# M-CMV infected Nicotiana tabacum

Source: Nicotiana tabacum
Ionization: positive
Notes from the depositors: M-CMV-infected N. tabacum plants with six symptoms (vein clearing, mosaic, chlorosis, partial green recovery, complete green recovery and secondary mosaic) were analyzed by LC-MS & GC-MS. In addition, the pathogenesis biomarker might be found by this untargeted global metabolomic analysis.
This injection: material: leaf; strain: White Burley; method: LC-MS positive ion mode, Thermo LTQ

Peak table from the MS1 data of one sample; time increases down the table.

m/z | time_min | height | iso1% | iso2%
288.1 | 1.55 | 2.2e4 | - | -
410.0 | 1.55 | 1.4e4 | - | -
229.2 | 1.56 | 2.7e4 | - | -
306.2 | 1.56 | 2.2e4 | - | -
262.2 | 1.56 | 1.5e4 | - | -
154.1 | 1.56 | 1.4e4 | - | -
680.1 | 1.56 | 5.2e4 | 25 | -
300.2 | 1.56 | 2.3e4 | - | -
224.1 | 1.56 | 2.1e4 | - | -
324.0 | 1.56 | 2.1e4 | - | -
314.1 | 1.56 | 1.9e4 | - | -
192.1 | 1.56 | 1.9e4 | - | -
446.1 | 1.57 | 2.1e4 | 46 | -
302.2 | 1.57 | 1.4e4 | - | -
375.2 | 1.58 | 4.4e4 | 25 | -
236.0 | 1.58 | 3.1e4 | - | -
252.0 | 1.58 | 2.1e4 | - | -
228.0 | 1.58 | 1.6e4 | - | -
441.0 | 1.58 | 1.3e4 | - | -
152.1 | 1.59 | 5.3e4 | - | -
190.1 | 1.59 | 3.3e4 | - | -
294.1 | 1.59 | 2.9e4 | - | -
319.2 | 1.59 | 1.8e4 | - | -
325.0 | 1.59 | 1.5e4 | - | -
440.7 | 1.59 | 1.4e4 | - | -
261.2 | 1.59 | 1.3e4 | - | -
295.2 | 1.60 | 2.4e4 | - | -
146.1 | 1.60 | 2.3e4 | - | -
257.2 | 1.60 | 1.4e4 | - | -
305.1 | 1.61 | 1.9e4 | - | -
210.0 | 1.62 | 5.9e4 | - | -
328.1 | 1.62 | 3.7e4 | 21 | -
122.1 | 1.62 | 3.6e4 | - | -
189.1 | 1.62 | 2.8e4 | - | -
242.2 | 1.62 | 1.5e4 | - | -
333.3 | 1.62 | 1.3e4 | - | -
233.2 | 1.62 | 1.6e4 | - | -
240.2 | 1.63 | 6.4e4 | - | -
216.1 | 1.64 | 1.6e4 | - | -
203.1 | 1.64 | 4.5e4 | - | -
226.1 | 1.64 | 3.0e4 | - | -
235.2 | 1.64 | 2.0e4 | - | -
262.2 | 1.65 | 4.2e4 | - | -
230.1 | 1.65 | 3.6e4 | - | -
268.1 | 1.65 | 1.6e4 | - | -
263.3 | 1.65 | 1.4e4 | - | -
246.1 | 1.65 | 1.3e4 | - | -
441.3 | 1.65 | 1.3e4 | - | -
191.0 | 1.66 | 2.5e4 | - | -
103.0 | 1.66 | 1.2e4 | - | -
295.7 | 1.66 | 3.0e4 | - | -
371.2 | 1.67 | 2.8e4 | - | -
237.2 | 1.67 | 2.0e4 | - | -
294.2 | 1.67 | 1.8e4 | - | -
320.1 | 1.68 | 5.1e4 | - | -
275.2 | 1.68 | 3.9e4 | - | -
375.2 | 1.68 | 1.4e4 | - | -
187.1 | 1.69 | 3.0e4 | - | -
156.2 | 1.69 | 2.4e4 | - | -
253.1 | 1.69 | 1.5e4 | - | -
328.1 | 1.69 | 6.6e4 | 11 | 12
220.1 | 1.69 | 5.9e4 | - | -
188.1 | 1.69 | 2.0e4 | - | -
333.2 | 1.69 | 1.6e4 | - | -
233.4 | 1.69 | 1.4e4 | - | -
307.0 | 1.70 | 5.2e4 | - | -
284.2 | 1.70 | 2.5e4 | - | -
168.0 | 1.71 | 6.1e4 | - | -
213.0 | 1.71 | 3.6e4 | - | -
160.2 | 1.71 | 2.9e4 | - | -
374.2 | 1.71 | 1.7e4 | - | -
268.1 | 1.71 | 1.5e4 | - | -
274.2 | 1.71 | 1.3e4 | - | -
365.4 | 1.72 | 2.7e4 | - | -
175.0 | 1.72 | 1.9e4 | - | -
326.2 | 1.72 | 1.2e4 | - | -
366.1 | 1.72 | 6.0e4 | 29 | 12
148.1 | 1.72 | 2.7e4 | - | -
100.0 | 1.72 | 1.9e4 | - | -
119.0 | 1.72 | 1.9e4 | - | -
292.2 | 1.72 | 1.7e4 | - | -
261.0 | 1.72 | 1.6e4 | - | -
458.4 | 1.72 | 1.3e4 | - | -
460.2 | 1.72 | 1.2e4 | - | -
428.2 | 1.73 | 2.6e4 | - | -
322.3 | 1.73 | 2.2e4 | - | -
363.3 | 1.73 | 1.8e4 | 28 | -
320.0 | 1.74 | 4.5e4 | - | -
134.1 | 1.74 | 2.3e4 | - | -
538.3 | 1.74 | 1.6e4 | 29 | 20
400.2 | 1.74 | 3.8e4 | 35 | -
138.1 | 1.75 | 3.0e4 | - | -
392.2 | 1.75 | 2.7e4 | - | -
383.3 | 1.75 | 2.0e4 | 37 | 23
443.3 | 1.76 | 5.6e4 | 21 | 17
395.2 | 1.76 | 2.3e4 | - | -
287.1 | 1.77 | 5.4e4 | - | -
243.3 | 1.77 | 2.8e4 | - | -
262.2 | 1.77 | 2.4e4 | - | -
352.1 | 1.77 | 2.2e4 | - | -
526.9 | 1.77 | 1.8e4 | 36 | -
485.6 | 1.77 | 1.5e4 | - | -
340.1 | 1.77 | 1.4e4 | - | -
209.2 | 1.77 | 6.4e4 | - | -
275.1 | 1.77 | 3.9e4 | - | -
317.3 | 1.77 | 3.7e4 | - | -
316.3 | 1.78 | 1.5e4 | - | -
321.2 | 1.78 | 1.5e4 | - | -
318.2 | 1.79 | 2.7e4 | - | -
236.1 | 1.79 | 4.6e4 | - | -
403.5 | 1.79 | 2.3e4 | - | -
179.2 | 1.79 | 1.9e4 | - | -
276.1 | 1.79 | 1.4e4 | - | -
404.3 | 1.79 | 1.4e4 | - | -
325.2 | 1.79 | 1.3e4 | - | -
266.1 | 1.79 | 1.3e4 | - | -
128.1 | 1.80 | 6.0e4 | - | -
129.1 | 1.80 | 1.9e4 | - | -
82.3 | 1.80 | 1.7e4 | - | -
324.2 | 1.80 | 1.4e4 | - | -
207.1 | 1.80 | 1.3e4 | - | -
789.6 | 1.81 | 6.6e4 | 44 | 14
184.1 | 1.81 | 4.6e4 | - | -
114.0 | 1.81 | 3.1e4 | - | -
307.2 | 1.81 | 2.5e4 | - | -
281.1 | 1.81 | 2.4e4 | - | -
492.0 | 1.81 | 1.5e4 | 50 | -
251.1 | 1.81 | 1.4e4 | - | -
406.3 | 1.81 | 1.3e4 | - | -
465.4 | 1.81 | 1.3e4 | - | -
461.0 | 1.82 | 6.1e4 | 22 | 21
242.1 | 1.82 | 6.0e4 | - | -
190.1 | 1.82 | 3.0e4 | - | -
319.1 | 1.82 | 2.5e4 | - | -
497.8 | 1.82 | 1.5e4 | 20 | 18
310.1 | 1.82 | 1.3e4 | - | -
309.2 | 1.82 | 1.3e4 | - | -
320.1 | 1.82 | 1.2e4 | - | -
286.2 | 1.82 | 4.1e4 | - | -
328.1 | 1.82 | 1.6e4 | - | -
335.3 | 1.84 | 1.4e4 | - | -
374.2 | 1.85 | 3.9e4 | 27 | -
201.0 | 1.85 | 3.6e4 | - | -
282.2 | 1.86 | 4.9e4 | - | -
322.8 | 1.86 | 1.2e4 | - | -
364.0 | 1.87 | 4.8e4 | - | -
298.1 | 1.88 | 5.9e4 | - | -
219.2 | 1.88 | 3.3e4 | - | -
303.4 | 1.88 | 3.3e4 | - | -
481.3 | 1.88 | 2.2e4 | - | -
382.3 | 1.88 | 1.6e4 | - | -
308.2 | 1.88 | 1.5e4 | - | -
457.3 | 1.88 | 1.4e4 | 34 | -
248.1 | 1.88 | 1.3e4 | - | -
214.2 | 1.88 | 1.3e4 | - | -
284.1 | 1.89 | 2.5e4 | - | -
295.1 | 1.89 | 1.8e4 | - | -
400.2 | 1.90 | 5.2e4 | 24 | -
302.3 | 1.90 | 3.4e4 | - | -
435.2 | 1.90 | 2.0e4 | - | -
446.2 | 1.90 | 1.5e4 | - | -
745.3 | 1.90 | 1.4e4 | 43 | -
260.2 | 1.90 | 1.3e4 | - | -
452.1 | 1.90 | 4.4e4 | 36 | 15
343.1 | 1.90 | 3.7e4 | - | -
342.3 | 1.90 | 3.2e4 | - | -
246.1 | 1.90 | 3.1e4 | - | -
245.1 | 1.90 | 2.9e4 | - | -
449.9 | 1.90 | 2.7e4 | - | -
451.0 | 1.90 | 2.2e4 | - | -
258.1 | 1.90 | 1.8e4 | - | -
257.2 | 1.90 | 1.2e4 | - | -
170.2 | 1.91 | 4.3e4 | - | -
485.5 | 1.91 | 2.9e4 | 35 | -
341.3 | 1.91 | 1.6e4 | - | -
262.2 | 1.91 | 1.4e4 | - | -
521.1 | 1.91 | 1.3e4 | - | -
339.0 | 1.92 | 4.2e4 | 30 | -
337.1 | 1.92 | 2.8e4 | - | -
247.1 | 1.92 | 2.8e4 | - | -
338.1 | 1.92 | 2.6e4 | - | -
253.5 | 1.92 | 1.2e4 | - | -
444.0 | 1.92 | 4.0e4 | - | -
238.9 | 1.93 | 4.2e4 | - | -
443.4 | 1.93 | 3.3e4 | - | -
105.2 | 1.93 | 3.3e4 | - | -
445.1 | 1.93 | 2.7e4 | - | -
297.1 | 1.93 | 2.7e4 | - | -
555.9 | 1.93 | 2.4e4 | - | -
265.0 | 1.93 | 2.4e4 | - | -
226.2 | 1.93 | 2.2e4 | - | -
353.0 | 1.93 | 2.2e4 | - | -
432.2 | 1.93 | 2.2e4 | 41 | 26
392.2 | 1.93 | 2.0e4 | - | -
430.2 | 1.93 | 1.7e4 | 43 | -
250.1 | 1.93 | 1.7e4 | - | -
418.2 | 1.93 | 1.2e4 | - | -
100.0 | 1.94 | 6.5e4 | - | -
284.0 | 1.94 | 3.5e4 | 31 | -
298.2 | 1.94 | 3.1e4 | - | -
270.1 | 1.94 | 2.6e4 | - | -
289.2 | 1.94 | 2.2e4 | - | -
275.3 | 1.94 | 1.2e4 | - | -
377.9 | 1.94 | 1.2e4 | - | -
262.1 | 1.95 | 1.3e4 | - | -
224.1 | 1.96 | 1.5e4 | - | -
659.6 | 1.97 | 2.0e4 | 34 | 16
449.4 | 1.97 | 1.8e4 | 31 | -
597.6 | 1.97 | 1.7e4 | 18 | -
323.8 | 1.97 | 1.2e4 | - | -
176.1 | 1.97 | 3.9e4 | - | -
237.1 | 1.97 | 3.4e4 | - | -
361.3 | 1.97 | 2.9e4 | 31 | 18
138.1 | 1.98 | 3.6e4 | - | -
246.1 | 1.98 | 2.8e4 | - | -
303.5 | 1.98 | 2.1e4 | - | -
350.2 | 1.99 | 1.8e4 | 33 | -
454.2 | 1.99 | 1.7e4 | 17 | -
255.9 | 1.99 | 1.3e4 | - | -
242.3 | 1.99 | 4.0e4 | - | -
206.1 | 1.99 | 3.5e4 | - | -
154.0 | 1.99 | 2.8e4 | - | -
260.1 | 1.99 | 1.8e4 | - | -
512.1 | 1.99 | 1.3e4 | - | -
334.1 | 2.00 | 5.1e4 | 13 | -
153.2 | 2.00 | 4.4e4 | - | -
266.1 | 2.00 | 2.1e4 | - | -
408.0 | 2.00 | 2.0e4 | - | -
339.3 | 2.00 | 1.4e4 | - | -
386.1 | 2.02 | 1.8e4 | - | -
246.3 | 2.02 | 3.7e4 | - | -
627.5 | 2.02 | 2.8e4 | - | -
353.2 | 2.02 | 2.5e4 | - | -
309.1 | 2.03 | 1.7e4 | - | -
217.1 | 2.04 | 3.3e4 | - | -
179.2 | 2.04 | 1.9e4 | - | -
203.2 | 2.05 | 7.0e4 | - | -
178.1 | 2.05 | 5.9e4 | - | -
268.1 | 2.05 | 1.9e4 | - | -
295.0 | 2.05 | 1.5e4 | - | -
449.3 | 2.06 | 2.6e4 | 32 | 13
189.1 | 2.07 | 3.9e4 | - | -
233.2 | 2.07 | 2.3e4 | - | -
306.2 | 2.07 | 2.1e4 | - | -
218.1 | 2.08 | 5.4e4 | - | -
140.1 | 2.08 | 2.2e4 | - | -
319.3 | 2.09 | 4.4e4 | - | -
231.2 | 2.09 | 2.3e4 | - | -
346.3 | 2.09 | 1.2e4 | - | -
307.2 | 2.09 | 1.2e4 | - | -
391.3 | 2.10 | 7.0e4 | - | -
295.8 | 2.10 | 4.5e4 | - | -
238.1 | 2.10 | 2.4e4 | - | -
310.1 | 2.10 | 2.3e4 | - | -
460.4 | 2.10 | 2.1e4 | - | -
261.2 | 2.10 | 2.1e4 | - | -
341.2 | 2.10 | 1.5e4 | - | -
355.0 | 2.10 | 1.5e4 | - | -
409.4 | 2.10 | 1.4e4 | - | -
234.1 | 2.10 | 4.7e4 | - | -
266.1 | 2.10 | 2.0e4 | - | -
265.2 | 2.11 | 4.6e4 | - | -
293.4 | 2.11 | 1.9e4 | - | -
209.1 | 2.11 | 1.3e4 | - | -
200.1 | 2.12 | 2.8e4 | - | -
296.2 | 2.13 | 4.6e4 | - | -
257.1 | 2.13 | 4.2e4 | 20 | -
385.1 | 2.13 | 3.5e4 | - | -
684.5 | 2.13 | 1.5e4 | - | -
282.1 | 2.13 | 1.5e4 | - | -
214.1 | 2.13 | 1.3e4 | - | -
303.5 | 2.13 | 3.0e4 | - | -
358.9 | 2.14 | 4.5e4 | 30 | 11
332.2 | 2.14 | 4.4e4 | 21 | -
166.1 | 2.15 | 5.2e4 | - | -
364.2 | 2.15 | 3.1e4 | 31 | -
235.2 | 2.15 | 2.8e4 | - | -
342.1 | 2.15 | 1.9e4 | - | -
229.0 | 2.15 | 6.9e4 | - | -
212.1 | 2.15 | 4.4e4 | - | -
295.8 | 2.15 | 3.8e4 | - | -
230.0 | 2.15 | 3.4e4 | - | -
359.3 | 2.15 | 3.1e4 | - | -
228.2 | 2.15 | 2.7e4 | - | -
284.1 | 2.15 | 1.7e4 | - | -
84.0 | 2.16 | 4.8e4 | - | -
247.2 | 2.16 | 2.4e4 | - | -
157.1 | 2.16 | 1.9e4 | - | -
80.2 | 2.16 | 1.7e4 | - | -
409.4 | 2.17 | 2.1e4 | 36 | -
390.7 | 2.17 | 1.5e4 | - | -
155.1 | 2.17 | 1.5e4 | - | -
386.1 | 2.17 | 1.5e4 | - | -
297.0 | 2.17 | 1.4e4 | - | -
302.2 | 2.17 | 1.3e4 | - | -
208.1 | 2.18 | 3.5e4 | - | -
139.1 | 2.18 | 1.8e4 | - | -
173.1 | 2.18 | 2.4e4 | - | -
253.2 | 2.19 | 3.6e4 | - | -
121.0 | 2.19 | 1.4e4 | - | -
354.2 | 2.20 | 2.0e4 | - | -
177.1 | 2.21 | 3.5e4 | - | -
146.1 | 2.21 | 2.6e4 | - | -
158.2 | 2.22 | 2.1e4 | - | -
394.5 | 2.22 | 1.3e4 | - | -
351.4 | 2.22 | 1.3e4 | - | -
423.5 | 2.22 | 1.2e4 | - | -
300.3 | 2.23 | 6.5e4 | - | -
303.4 | 2.23 | 4.3e4 | - | -
301.2 | 2.23 | 3.9e4 | - | -
599.6 | 2.23 | 3.5e4 | 27 | -
231.2 | 2.23 | 2.4e4 | - | -
483.2 | 2.23 | 1.7e4 | 32 | -
330.1 | 2.23 | 1.5e4 | - | -
264.0 | 2.23 | 1.3e4 | - | -
353.2 | 2.23 | 1.2e4 | - | -
307.3 | 2.23 | 4.8e4 | 23 | -
438.4 | 2.23 | 3.5e4 | - | -
361.4 | 2.23 | 2.5e4 | - | -
328.2 | 2.23 | 2.2e4 | - | -
322.9 | 2.24 | 5.7e4 | 24 | -
439.2 | 2.24 | 2.8e4 | - | -
340.1 | 2.24 | 1.5e4 | - | -
245.0 | 2.24 | 1.3e4 | - | -
515.2 | 2.25 | 3.8e4 | 33 | -
370.1 | 2.25 | 3.6e4 | - | -
392.3 | 2.25 | 2.7e4 | - | -
488.1 | 2.25 | 5.1e4 | 24 | -
441.0 | 2.25 | 4.4e4 | 31 | -
554.2 | 2.25 | 3.1e4 | - | -
682.3 | 2.25 | 2.1e4 | 23 | -
248.2 | 2.25 | 1.5e4 | - | -
489.0 | 2.26 | 2.0e4 | - | -
372.2 | 2.26 | 1.9e4 | - | -
517.5 | 2.26 | 1.8e4 | - | -
681.5 | 2.26 | 1.7e4 | - | -
553.8 | 2.26 | 1.7e4 | - | -
487.2 | 2.27 | 2.5e4 | - | -
341.0 | 2.27 | 2.3e4 | - | -
440.3 | 2.27 | 1.3e4 | - | -
283.2 | 2.27 | 1.3e4 | - | -
414.0 | 2.27 | 4.7e4 | 20 | -
486.3 | 2.27 | 1.3e4 | - | -
385.3 | 2.28 | 1.4e4 | - | -
380.1 | 2.28 | 1.3e4 | - | -
227.1 | 2.29 | 2.8e4 | - | -
92.1 | 2.29 | 2.5e4 | - | -
293.1 | 2.29 | 1.8e4 | - | -
134.0 | 2.29 | 1.6e4 | - | -
409.1 | 2.29 | 1.4e4 | - | -
276.2 | 2.29 | 1.3e4 | - | -
284.1 | 2.29 | 4.8e4 | 21 | -
289.2 | 2.29 | 1.6e4 | - | -
267.2 | 2.29 | 1.4e4 | - | -
338.1 | 2.30 | 2.6e4 | - | -
342.1 | 2.30 | 1.6e4 | - | -
298.2 | 2.31 | 3.9e4 | 32 | -
255.5 | 2.31 | 2.4e4 | - | -
356.1 | 2.31 | 1.9e4 | - | -
265.2 | 2.31 | 1.5e4 | - | -
297.5 | 2.31 | 1.5e4 | - | -
358.3 | 2.31 | 1.5e4 | - | -
261.2 | 2.31 | 1.4e4 | - | -
308.2 | 2.32 | 1.6e4 | - | -
295.1 | 2.33 | 6.7e4 | - | -
456.3 | 2.33 | 1.6e4 | 32 | -
296.0 | 2.34 | 5.1e4 | - | -
441.9 | 2.34 | 3.9e4 | 19 | -
442.7 | 2.34 | 3.2e4 | - | -
550.4 | 2.34 | 1.9e4 | 37 | -
177.1 | 2.34 | 1.7e4 | - | -
336.1 | 2.34 | 1.5e4 | - | -
312.2 | 2.35 | 3.1e4 | - | -
193.2 | 2.35 | 2.2e4 | - | -
351.6 | 2.35 | 2.1e4 | - | -
264.0 | 2.35 | 1.8e4 | - | -
342.2 | 2.35 | 5.2e4 | 19 | -
392.2 | 2.35 | 4.6e4 | 23 | -
473.2 | 2.35 | 2.1e4 | 36 | -
354.3 | 2.35 | 1.4e4 | - | -
301.2 | 2.36 | 5.3e4 | - | -
599.6 | 2.36 | 2.7e4 | 45 | -
408.1 | 2.36 | 2.0e4 | - | -
407.4 | 2.36 | 1.9e4 | - | -
349.4 | 2.36 | 1.8e4 | - | -
347.2 | 2.36 | 1.7e4 | 34 | -
341.6 | 2.36 | 1.3e4 | - | -
329.2 | 2.37 | 1.4e4 | - | -
323.2 | 2.37 | 3.7e4 | - | -
286.4 | 2.37 | 2.6e4 | - | -
697.2 | 2.37 | 1.9e4 | 41 | -
263.2 | 2.37 | 1.5e4 | - | -
446.4 | 2.37 | 1.2e4 | - | -
281.1 | 2.38 | 2.6e4 | - | -
138.0 | 2.39 | 3.1e4 | - | -
117.0 | 2.39 | 2.3e4 | - | -
144.1 | 2.39 | 1.9e4 | - | -
156.2 | 2.39 | 1.7e4 | - | -
322.3 | 2.39 | 1.6e4 | - | -
335.0 | 2.40 | 1.5e4 | - | -
